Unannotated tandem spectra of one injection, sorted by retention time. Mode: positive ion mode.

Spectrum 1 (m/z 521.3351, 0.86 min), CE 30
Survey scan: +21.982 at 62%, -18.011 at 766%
<peaks>
(113.0593, 782)
(184.1711, 498)
(405.6554, 509)
(485.3549, 999)
</peaks>

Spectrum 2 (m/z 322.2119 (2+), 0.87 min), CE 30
<peaks>
(74.9695, 207)
(79.0083, 263)
(87.1771, 250)
(91.8364, 191)
(98.2554, 218)
(100.1119, 999)
(102.0913, 391)
(123.1169, 271)
(193.1387, 410)
(215.1528, 390)
(216.1233, 324)
(263.0790, 503)
(272.1681, 289)
(460.2560, 260)
(486.4865, 259)
</peaks>

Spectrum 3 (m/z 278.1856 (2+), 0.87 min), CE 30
<peaks>
(71.9325, 140)
(97.0649, 338)
(115.0757, 387)
(123.0808, 180)
(123.1169, 290)
(135.1173, 141)
(149.0231, 999)
(150.0278, 209)
(159.0659, 203)
(162.2860, 134)
(171.1258, 549)
(171.6267, 170)
(216.1232, 170)
(216.3438, 122)
(258.1702, 229)
(278.1815, 311)
(292.7354, 137)
(544.2940, 131)
</peaks>

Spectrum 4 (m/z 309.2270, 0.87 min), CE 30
<peaks>
(59.0492, 999)
(66.9421, 350)
(109.0641, 335)
(121.1014, 446)
(135.1179, 367)
(149.0235, 746)
(159.1146, 373)
(160.0690, 516)
(249.1134, 376)
</peaks>

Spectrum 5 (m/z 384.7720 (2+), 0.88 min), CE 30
<peaks>
(81.0697, 34)
(84.0807, 19)
(88.1119, 14)
(102.0911, 999)
(103.0946, 31)
(123.1166, 175)
(124.1200, 15)
(128.1070, 52)
(184.1695, 31)
(193.1384, 20)
(202.1073, 88)
(234.1776, 74)
(234.6789, 26)
(284.1855, 74)
(285.1888, 11)
(302.1956, 35)
(324.2169, 10)
(384.7720, 704)
(386.2739, 11)
(402.2119, 26)
(467.3508, 24)
(485.3577, 19)
(585.2494, 10)
(585.3743, 525)
(586.3779, 139)
(707.4827, 28)
(708.4916, 11)
</peaks>

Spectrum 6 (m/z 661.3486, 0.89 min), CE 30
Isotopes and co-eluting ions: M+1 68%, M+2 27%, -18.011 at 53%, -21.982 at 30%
<peaks>
(110.9304, 49)
(184.0729, 104)
(247.1435, 999)
(430.4808, 47)
</peaks>

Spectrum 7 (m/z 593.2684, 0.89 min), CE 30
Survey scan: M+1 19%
<peaks>
(89.9424, 36)
(104.1070, 54)
(129.9560, 35)
(179.0636, 999)
(179.0839, 42)
(184.0738, 57)
(234.8697, 37)
</peaks>

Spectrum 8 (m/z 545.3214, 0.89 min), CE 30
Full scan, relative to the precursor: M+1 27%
<peaks>
(131.1178, 999)
(143.9797, 41)
(231.1805, 38)
(351.0111, 41)
(468.8153, 41)
</peaks>

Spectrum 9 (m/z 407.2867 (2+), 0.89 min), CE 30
<peaks>
(100.9214, 73)
(102.0912, 999)
(108.4144, 82)
(123.1171, 212)
(128.1068, 106)
(128.3004, 88)
(136.8923, 72)
(140.9601, 77)
(146.1178, 305)
(267.7081, 76)
(356.7409, 184)
(357.2397, 93)
(407.2869, 598)
(585.3671, 114)
(629.3999, 490)
(630.4064, 255)
</peaks>

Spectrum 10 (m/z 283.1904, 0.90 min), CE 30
<peaks>
(104.9917, 395)
(109.1013, 999)
(115.0753, 358)
(121.1020, 448)
(151.1124, 499)
(155.1064, 385)
(163.1481, 417)
(216.8124, 358)
(247.1705, 401)
(265.1787, 411)
</peaks>

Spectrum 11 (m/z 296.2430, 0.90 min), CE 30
<peaks>
(84.8979, 518)
(93.9981, 585)
(95.0864, 557)
(135.8187, 626)
(149.0232, 897)
(213.0980, 919)
(214.1011, 999)
</peaks>

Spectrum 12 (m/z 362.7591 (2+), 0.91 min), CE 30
<peaks>
(88.1120, 125)
(97.0643, 173)
(99.0437, 209)
(101.0601, 102)
(102.0913, 487)
(111.0811, 104)
(113.0600, 165)
(113.0962, 112)
(123.1172, 275)
(140.1433, 130)
(145.6428, 104)
(202.1068, 114)
(212.1654, 207)
(220.1183, 170)
(270.7371, 112)
(312.7172, 245)
(362.7595, 999)
(378.3304, 104)
(541.3483, 213)
</peaks>

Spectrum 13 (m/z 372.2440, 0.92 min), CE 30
<peaks>
(88.1120, 214)
(91.8974, 82)
(102.0913, 139)
(123.1169, 156)
(193.1380, 97)
(216.1219, 103)
(265.1603, 124)
(296.9338, 82)
(372.2419, 999)
</peaks>

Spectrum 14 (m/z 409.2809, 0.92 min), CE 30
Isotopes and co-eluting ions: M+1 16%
<peaks>
(66.9266, 96)
(196.0714, 469)
(252.1360, 330)
(253.1301, 100)
(269.1617, 190)
(309.1910, 554)
(409.2808, 999)
</peaks>

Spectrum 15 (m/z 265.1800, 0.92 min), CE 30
<peaks>
(101.0341, 819)
(109.0206, 451)
(109.1010, 999)
(137.0964, 517)
(183.1138, 822)
</peaks>

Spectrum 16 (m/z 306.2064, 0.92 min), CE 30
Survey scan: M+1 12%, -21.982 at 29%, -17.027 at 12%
<peaks>
(97.0644, 122)
(102.0911, 999)
(113.0594, 263)
(123.1170, 401)
(141.8412, 146)
(306.2080, 740)
</peaks>

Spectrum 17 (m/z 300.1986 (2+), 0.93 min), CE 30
<peaks>
(81.0699, 66)
(84.0807, 42)
(99.0441, 41)
(102.0912, 745)
(103.0948, 49)
(115.0390, 63)
(123.1166, 584)
(124.1208, 53)
(159.0652, 149)
(176.0915, 42)
(193.1384, 999)
(193.6401, 195)
(202.1077, 198)
(206.1468, 69)
(216.1229, 587)
(217.1270, 69)
(234.1774, 49)
(250.1534, 36)
(300.1982, 540)
(302.1960, 370)
(303.1991, 54)
(324.2168, 63)
(345.2393, 69)
(416.2286, 282)
(417.2297, 65)
(424.3053, 42)
(441.3345, 55)
(538.3380, 61)
</peaks>

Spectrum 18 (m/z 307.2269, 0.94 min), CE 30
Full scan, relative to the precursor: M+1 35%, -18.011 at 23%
<peaks>
(56.0387, 413)
(57.0144, 501)
(109.1011, 449)
(109.9143, 499)
(161.1337, 508)
(289.2161, 459)
(297.9835, 414)
(307.2303, 999)
</peaks>

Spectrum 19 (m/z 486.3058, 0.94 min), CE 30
<peaks>
(55.0180, 305)
(57.9133, 406)
(71.0253, 368)
(72.0805, 700)
(102.0912, 999)
(124.1125, 806)
(184.1680, 325)
(210.2208, 313)
(266.9995, 384)
(423.3204, 856)
</peaks>

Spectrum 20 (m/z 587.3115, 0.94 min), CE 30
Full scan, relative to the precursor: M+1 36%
<peaks>
(122.8773, 29)
(173.1071, 999)
(174.1106, 681)
(175.1131, 105)
(367.1072, 33)
(453.2990, 31)
</peaks>

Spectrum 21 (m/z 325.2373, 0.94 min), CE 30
<peaks>
(99.0810, 696)
(109.1011, 711)
(121.1016, 999)
(123.0802, 912)
(139.1109, 679)
(225.0919, 679)
</peaks>

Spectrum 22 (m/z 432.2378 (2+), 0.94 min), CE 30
<peaks>
(102.0910, 395)
(119.0854, 999)
(120.0887, 635)
(121.0920, 191)
(123.1167, 218)
(128.1072, 40)
(135.0802, 276)
(136.0835, 222)
(137.0863, 49)
(177.0966, 30)
(193.1383, 35)
(202.1072, 334)
(234.1777, 53)
(234.6815, 37)
(283.1424, 50)
(284.1860, 90)
(334.7282, 307)
(335.2301, 115)
(376.2599, 157)
(417.2181, 63)
(434.7809, 422)
(435.1987, 83)
(435.2836, 209)
(462.9073, 33)
(485.2868, 102)
(585.3751, 107)
(628.4233, 52)
(685.3916, 118)
</peaks>

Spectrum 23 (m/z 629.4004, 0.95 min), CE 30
<peaks>
(78.0122, 790)
(83.9668, 873)
(176.0064, 859)
(200.0993, 892)
(215.1847, 962)
(246.1328, 999)
</peaks>

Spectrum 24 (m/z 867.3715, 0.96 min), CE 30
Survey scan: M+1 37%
<peaks>
(99.0812, 43)
(144.9428, 50)
(184.0736, 202)
(437.1932, 90)
(453.1673, 999)
(593.2264, 54)
</peaks>

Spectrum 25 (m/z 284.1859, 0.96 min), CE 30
<peaks>
(69.0964, 239)
(123.1175, 312)
(284.1824, 999)
</peaks>

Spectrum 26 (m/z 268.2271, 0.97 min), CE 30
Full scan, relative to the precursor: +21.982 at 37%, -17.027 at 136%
<peaks>
(145.9239, 191)
(192.1760, 189)
(250.2172, 592)
(268.2303, 999)
</peaks>

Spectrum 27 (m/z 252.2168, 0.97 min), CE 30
<peaks>
(83.0490, 810)
(95.0852, 539)
(149.0967, 999)
</peaks>

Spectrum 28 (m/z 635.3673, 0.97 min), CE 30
<peaks>
(85.0292, 303)
(102.0917, 431)
(115.0267, 302)
(178.2302, 300)
(184.0735, 598)
(210.8923, 297)
(220.0892, 459)
(409.6953, 274)
(444.2383, 311)
(457.7314, 311)
(599.3929, 999)
</peaks>

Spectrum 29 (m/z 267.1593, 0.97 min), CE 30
<peaks>
(50.9999, 444)
(52.9516, 376)
(77.0755, 455)
(96.9444, 534)
(99.1048, 434)
(109.0639, 660)
(109.1012, 564)
(110.9370, 529)
(113.0971, 601)
(121.1016, 683)
(147.0819, 402)
(187.1475, 458)
(207.1743, 477)
(249.1855, 994)
(267.1556, 999)
</peaks>

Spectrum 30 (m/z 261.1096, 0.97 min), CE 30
<peaks>
(54.6714, 203)
(94.5179, 193)
(176.6314, 191)
(203.0659, 197)
(204.0680, 326)
(220.5182, 205)
(261.1077, 999)
</peaks>

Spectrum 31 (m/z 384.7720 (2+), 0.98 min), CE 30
<peaks>
(81.0696, 30)
(85.0646, 32)
(88.1118, 24)
(102.0912, 472)
(103.0944, 30)
(123.1165, 146)
(128.1069, 23)
(184.1342, 41)
(184.1695, 71)
(193.1383, 114)
(202.1071, 85)
(234.1774, 164)
(234.6794, 38)
(284.1845, 56)
(284.6829, 89)
(285.1843, 50)
(302.1949, 32)
(314.7128, 70)
(327.2293, 20)
(334.7277, 499)
(335.2292, 189)
(356.7409, 21)
(384.7721, 999)
(485.2834, 62)
(585.3747, 268)
(586.3823, 71)
(628.4162, 40)
(707.4821, 18)
</peaks>

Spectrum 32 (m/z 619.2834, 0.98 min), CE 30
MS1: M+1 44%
<peaks>
(164.0401, 100)
(205.0792, 999)
(206.0820, 20)
</peaks>

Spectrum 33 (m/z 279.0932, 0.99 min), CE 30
<peaks>
(149.0230, 317)
(279.0926, 999)
</peaks>

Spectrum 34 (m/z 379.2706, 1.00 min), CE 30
<peaks>
(61.0334, 252)
(248.7861, 300)
(292.1962, 253)
(335.2191, 302)
(379.2708, 999)
</peaks>

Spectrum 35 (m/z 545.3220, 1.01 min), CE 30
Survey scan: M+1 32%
<peaks>
(66.9645, 32)
(131.1177, 999)
(212.0250, 28)
(346.6937, 31)
</peaks>

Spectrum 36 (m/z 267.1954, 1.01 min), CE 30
<peaks>
(109.1013, 394)
(123.1170, 504)
(125.0958, 328)
(137.0964, 414)
(233.2244, 394)
(249.1852, 999)
(267.1988, 711)
</peaks>

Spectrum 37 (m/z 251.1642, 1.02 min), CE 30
<peaks>
(81.0701, 639)
(121.0996, 479)
(123.0808, 999)
(123.1164, 814)
(133.1025, 446)
(135.1170, 564)
(137.1330, 599)
(150.1565, 407)
(151.1132, 783)
(165.0909, 601)
(251.1660, 744)
</peaks>

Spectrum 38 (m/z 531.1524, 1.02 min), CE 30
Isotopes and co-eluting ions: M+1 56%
<peaks>
(90.9520, 295)
(116.1075, 310)
(118.1226, 293)
(119.0857, 707)
(209.0112, 657)
(263.0062, 487)
(277.0362, 370)
(313.2336, 269)
(337.0582, 583)
(411.1122, 346)
(469.1162, 639)
(471.1294, 999)
</peaks>

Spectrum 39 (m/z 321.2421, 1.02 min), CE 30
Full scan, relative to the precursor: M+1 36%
<peaks>
(54.5764, 665)
(110.7608, 755)
(141.6335, 711)
(147.4914, 735)
(321.2444, 999)
</peaks>

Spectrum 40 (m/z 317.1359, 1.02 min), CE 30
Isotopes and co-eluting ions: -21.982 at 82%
<peaks>
(86.0961, 73)
(102.0914, 235)
(169.2010, 62)
(184.1687, 73)
(217.8650, 68)
(217.9584, 76)
(245.0799, 91)
(317.1356, 999)
</peaks>

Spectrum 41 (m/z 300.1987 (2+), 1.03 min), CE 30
<peaks>
(85.0647, 128)
(123.1168, 407)
(139.4207, 55)
(143.0940, 432)
(143.5957, 89)
(159.0652, 233)
(165.1082, 81)
(176.0917, 76)
(183.1383, 106)
(184.1342, 116)
(184.6355, 66)
(193.1385, 594)
(193.6405, 127)
(197.0384, 105)
(202.1079, 243)
(213.9478, 61)
(216.1231, 374)
(234.1793, 115)
(250.1538, 999)
(250.6560, 187)
(265.2185, 60)
(266.3810, 60)
(272.1688, 104)
(282.1145, 127)
(300.1997, 447)
(302.1957, 181)
(345.2345, 93)
(459.2712, 230)
</peaks>

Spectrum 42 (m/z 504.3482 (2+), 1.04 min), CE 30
<peaks>
(109.5661, 49)
(113.0600, 109)
(119.0855, 88)
(123.1172, 193)
(137.8913, 53)
(140.1438, 186)
(166.1592, 57)
(202.1078, 187)
(284.1833, 83)
(312.7161, 59)
(334.7271, 352)
(335.2308, 135)
(341.2440, 204)
(379.4271, 53)
(485.2881, 91)
(504.3476, 999)
(585.3766, 130)
(824.5292, 179)
(825.5298, 112)
</peaks>

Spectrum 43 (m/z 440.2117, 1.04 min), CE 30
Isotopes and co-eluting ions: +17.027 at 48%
<peaks>
(88.1122, 62)
(109.1009, 60)
(125.9273, 43)
(176.0932, 95)
(440.2109, 999)
</peaks>

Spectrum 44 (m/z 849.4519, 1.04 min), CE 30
<peaks>
(90.1230, 71)
(105.0981, 78)
(119.0854, 999)
(120.0888, 512)
(121.0940, 89)
(135.0811, 211)
(136.0835, 155)
(184.0737, 270)
(287.9157, 78)
(480.3885, 86)
</peaks>

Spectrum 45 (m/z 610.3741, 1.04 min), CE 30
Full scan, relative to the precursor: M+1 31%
<peaks>
(97.9279, 201)
(137.0961, 157)
(196.1693, 999)
(322.1226, 165)
(492.3165, 165)
(513.3173, 163)
</peaks>

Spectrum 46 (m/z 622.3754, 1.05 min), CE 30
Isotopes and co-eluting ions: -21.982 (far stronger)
<peaks>
(71.9488, 121)
(88.9296, 140)
(184.0724, 284)
(184.1691, 999)
(185.1725, 299)
(298.2029, 191)
(328.7750, 138)
(468.3536, 246)
(622.3741, 283)
</peaks>

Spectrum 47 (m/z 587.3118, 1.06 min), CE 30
<peaks>
(85.8735, 39)
(173.1073, 999)
(245.7324, 47)
(553.4567, 43)
</peaks>

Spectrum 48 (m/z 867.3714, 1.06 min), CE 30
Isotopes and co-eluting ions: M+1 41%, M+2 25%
<peaks>
(184.0730, 171)
(437.1948, 159)
(453.1679, 999)
(454.1706, 56)
(528.1461, 31)
</peaks>

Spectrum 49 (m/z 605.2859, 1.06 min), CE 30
<peaks>
(118.1562, 87)
(164.2020, 99)
(191.0816, 999)
(255.8970, 103)
</peaks>

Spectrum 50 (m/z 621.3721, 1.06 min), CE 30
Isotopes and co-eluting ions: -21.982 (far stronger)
<peaks>
(102.0913, 97)
(184.0735, 123)
(184.1694, 999)
(270.2670, 73)
(298.2033, 207)
(467.3490, 199)
(621.3761, 364)
</peaks>

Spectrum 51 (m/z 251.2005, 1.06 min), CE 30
<peaks>
(71.0856, 467)
(81.0698, 999)
(82.0735, 700)
(109.0652, 458)
(113.0957, 618)
(149.1317, 538)
(151.1116, 668)
(164.1134, 474)
(165.1283, 470)
(251.2019, 526)
</peaks>

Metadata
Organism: Caenorhabditis elegans
Instrument: Thermo Orbitrap ID-X Tribrid
Genotype: osm-8(dr170) mutant
Material: whole worms (day 1 adults)
Time: day 1 adult
Medium: NGM plates with OP50, 51 mM NaCl
Method: positive mode lipidomics, C18
Sample: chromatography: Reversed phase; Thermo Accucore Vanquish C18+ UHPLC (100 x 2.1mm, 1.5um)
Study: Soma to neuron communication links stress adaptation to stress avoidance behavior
